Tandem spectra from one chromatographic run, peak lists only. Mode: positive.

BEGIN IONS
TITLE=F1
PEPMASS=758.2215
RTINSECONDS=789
149.0447 26
167.0566 33
223.0630 20
225.0414 39
239.0923 34
281.0478 32
299.0600 100
355.0685 41
356.0673 27
359.0282 41
415.0376 26
416.0365 22
503.1057 20
505.1022 20
END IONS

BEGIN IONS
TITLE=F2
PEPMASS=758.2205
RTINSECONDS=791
167.0544 47
225.0404 32
239.0937 63
281.0521 29
299.0594 100
300.0594 31
344.9776 18
355.0696 30
359.0277 50
360.0299 30
415.0346 46
429.0912 44
430.0871 17
503.1061 19
END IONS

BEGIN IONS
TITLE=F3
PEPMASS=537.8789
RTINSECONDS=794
133.0871 51
164.1033 17
166.0923 16
177.1126 58
188.1053 22
221.1364 36
281.2950 31
282.2798 100
283.2810 38
299.3064 50
305.1542 17
333.1861 26
377.2150 19
421.2423 18
END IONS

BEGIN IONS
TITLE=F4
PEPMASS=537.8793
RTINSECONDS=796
133.0866 100
144.0768 20
166.0921 20
177.1136 70
188.1038 19
221.1373 32
239.1534 19
281.2929 18
282.2784 93
283.2845 27
299.3069 31
333.1878 19
377.2147 47
525.2911 24
END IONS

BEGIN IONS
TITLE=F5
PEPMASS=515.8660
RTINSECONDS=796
133.0854 100
134.0918 17
144.0774 25
166.0904 29
177.1124 63
221.1359 23
265.1619 15
283.1753 29
313.3045 14
331.1751 14
333.1895 21
377.2118 25
463.2495 17
481.2613 14
END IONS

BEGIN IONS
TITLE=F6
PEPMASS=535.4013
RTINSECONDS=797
117.0945 15
133.0866 49
155.0998 26
177.1111 83
221.1402 65
265.1653 15
281.2915 25
282.2794 100
283.1756 21
299.3060 29
377.2159 30
378.2169 16
381.2874 17
525.2911 21
END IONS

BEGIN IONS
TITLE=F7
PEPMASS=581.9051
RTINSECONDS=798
133.0872 98
166.0903 21
177.1126 100
188.1033 17
210.1195 12
221.1382 21
232.1291 19
283.1769 33
289.1628 13
333.1852 28
377.2143 24
419.2243 12
421.2400 17
569.3150 22
END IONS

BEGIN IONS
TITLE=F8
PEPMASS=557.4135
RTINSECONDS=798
124.0813 21
133.0866 100
144.0795 39
166.0872 22
177.1132 91
188.1008 21
195.1205 23
221.1402 39
283.1733 31
333.1966 26
377.2138 20
421.2372 21
487.3782 29
525.2838 24
END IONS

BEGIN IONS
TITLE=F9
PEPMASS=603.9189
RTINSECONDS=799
117.0900 16
133.0859 99
144.0791 18
155.0994 17
166.0854 28
177.1126 100
188.1055 13
210.1149 29
221.1374 27
283.1734 43
333.1864 25
375.2049 16
377.2177 40
569.3195 21
END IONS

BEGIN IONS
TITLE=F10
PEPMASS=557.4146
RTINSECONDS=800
97.0690 28
117.0899 32
133.0870 70
136.0626 27
177.1071 100
221.2345 27
299.0598 26
309.1811 23
366.2064 42
377.2258 41
441.2983 31
487.3666 36
554.4316 24
555.4383 38
END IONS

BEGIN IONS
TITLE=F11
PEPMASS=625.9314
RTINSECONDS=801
133.0856 72
144.0773 28
166.0920 40
177.1115 100
188.1036 44
221.1385 22
313.3087 27
333.1892 25
355.0782 23
377.2169 36
421.2397 24
622.0276 32
623.0299 86
624.0374 24
END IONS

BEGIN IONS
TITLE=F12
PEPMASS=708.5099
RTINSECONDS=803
317.0013 12
439.2062 18
495.2649 86
496.2644 18
551.3275 82
552.3304 35
607.3909 100
608.3956 50
650.9189 12
663.4616 74
664.4590 30
672.4346 11
672.9632 8
706.5309 9
END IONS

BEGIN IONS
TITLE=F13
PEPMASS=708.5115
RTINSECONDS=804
439.2084 19
495.2658 62
496.2674 36
551.3268 94
552.3333 43
607.3919 100
608.3999 31
650.4164 10
650.9279 7
663.4600 48
664.4515 22
665.4610 7
687.4361 7
708.5137 9
END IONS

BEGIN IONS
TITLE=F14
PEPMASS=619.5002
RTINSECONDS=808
266.1729 32
376.3183 28
456.0002 12
475.9979 8
477.9863 10
503.2996 10
505.2967 7
540.0045 39
558.0100 6
559.5253 8
560.5229 10
616.5887 10
617.5895 14
619.5028 100
END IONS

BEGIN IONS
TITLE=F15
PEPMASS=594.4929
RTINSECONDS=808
95.0881 6
171.1379 100
179.1775 6
226.1787 17
265.1176 8
272.1407 6
309.3288 18
310.3129 46
311.3141 15
335.3015 5
591.4789 8
592.2561 6
592.3873 8
592.4822 10
END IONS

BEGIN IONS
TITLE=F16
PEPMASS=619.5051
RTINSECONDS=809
266.1706 25
376.3172 29
377.3256 13
443.2797 5
455.9837 9
475.9808 4
477.9839 9
540.0117 14
540.9958 6
559.5080 6
616.5840 11
617.4810 5
617.5786 5
619.5002 100
END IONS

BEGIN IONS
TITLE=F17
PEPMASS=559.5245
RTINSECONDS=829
101.0613 50
133.0823 59
163.1015 46
169.0494 51
221.1349 51
248.0832 47
266.1566 47
327.2238 48
338.1220 45
349.1939 44
363.2221 57
471.3838 80
557.4226 100
557.4905 52
END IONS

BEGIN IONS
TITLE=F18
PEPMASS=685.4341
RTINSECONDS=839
123.0443 11
159.0397 8
206.1581 5
219.1332 6
235.1205 7
315.1572 7
316.1543 7
429.0841 6
511.1575 7
559.5013 9
564.1980 7
619.5000 10
681.3839 6
685.4359 100
END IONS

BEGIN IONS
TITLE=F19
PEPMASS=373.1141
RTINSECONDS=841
121.1012 9
137.0974 7
144.9896 6
167.1056 5
204.1159 5
247.0147 5
257.1500 16
314.1943 5
315.1537 100
315.1944 12
316.1564 16
316.1949 5
328.1169 6
356.1990 5
END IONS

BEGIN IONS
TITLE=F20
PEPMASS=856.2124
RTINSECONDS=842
225.0448 15
299.0657 19
301.0539 24
343.0171 12
355.0698 33
356.0707 40
357.0661 43
358.0664 30
359.0288 18
360.0330 28
371.1012 14
373.1071 20
430.0999 12
856.2124 100
END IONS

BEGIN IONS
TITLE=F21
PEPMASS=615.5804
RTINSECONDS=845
107.0893 5
158.9638 8
176.0748 4
251.0362 4
256.8179 4
265.1057 4
295.1499 5
358.2544 4
384.1099 5
467.2265 5
613.3547 5
613.4910 4
613.5470 8
615.5811 100
END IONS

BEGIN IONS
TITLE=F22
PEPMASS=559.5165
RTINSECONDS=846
132.9869 5
173.0821 9
177.0634 7
217.0508 5
251.0301 10
281.0919 6
307.0735 5
315.1574 11
315.1826 9
383.0059 8
384.9302 6
557.4445 12
557.4899 8
559.5152 100
END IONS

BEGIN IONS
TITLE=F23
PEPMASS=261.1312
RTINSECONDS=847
123.0638 7
124.1266 7
132.9887 6
136.0886 6
139.0604 9
147.0003 8
159.0978 6
176.0791 7
185.0516 6
186.0484 8
189.0959 6
245.1526 9
259.1749 6
261.1305 100
END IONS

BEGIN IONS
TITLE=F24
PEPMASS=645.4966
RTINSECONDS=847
158.9670 4
206.8915 4
245.0834 3
295.1515 4
303.2329 3
372.2472 3
433.2501 3
507.2975 3
577.3167 5
587.5428 11
588.5685 4
595.5071 3
643.5345 4
645.4926 100
END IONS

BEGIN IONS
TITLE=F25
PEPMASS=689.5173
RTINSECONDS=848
226.9509 3
251.0318 3
274.0143 2
275.1322 2
286.9057 2
365.1944 2
372.2453 2
398.2888 2
627.5241 2
669.4557 3
686.4351 8
687.4265 4
687.4706 2
689.5141 100
END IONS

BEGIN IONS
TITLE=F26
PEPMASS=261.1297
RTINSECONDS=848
111.0637 8
125.1078 5
154.0726 7
161.0904 4
173.1088 8
175.1216 5
176.1155 5
189.0841 5
221.1791 6
259.1537 5
261.1310 100
END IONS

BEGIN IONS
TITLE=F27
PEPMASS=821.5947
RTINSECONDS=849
101.0596 1
145.9977 1
147.0138 1
196.8655 1
206.8931 2
216.9213 2
218.9176 1
226.9499 3
251.0318 1
274.8874 1
412.8486 1
495.3081 1
535.3374 1
821.5953 100
END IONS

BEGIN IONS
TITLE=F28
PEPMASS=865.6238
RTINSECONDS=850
155.1115 1
216.9248 1
218.9172 1
226.9502 1
329.0978 1
332.8941 1
334.8375 1
375.0177 1
392.7857 1
412.8587 1
705.8180 1
861.6869 1
863.5991 1
865.6194 100
END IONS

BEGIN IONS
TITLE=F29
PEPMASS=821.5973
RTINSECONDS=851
132.9862 1
133.0882 1
158.9662 3
200.1217 1
216.9221 3
226.9501 9
229.0176 1
352.8948 2
412.8471 1
430.9097 1
488.3167 1
495.2997 2
819.6749 1
821.5959 100
END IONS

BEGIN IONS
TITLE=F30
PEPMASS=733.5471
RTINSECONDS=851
158.9674 2
198.8564 3
206.8932 3
216.9220 9
217.0439 2
226.9474 4
268.9585 3
293.1619 2
366.9563 2
367.2931 2
404.9428 2
543.1479 2
673.4835 3
733.5447 100
END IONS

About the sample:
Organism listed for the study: Colostethus panamansis
Instrument: maXis
Extract: ethyl acetate
Setting: ventral skin
Medium: R2A broth
Title: 3D molecular cartography of the Panamanian rocket frog Colostethus panamansis (Dendrobatidae)
MassIVE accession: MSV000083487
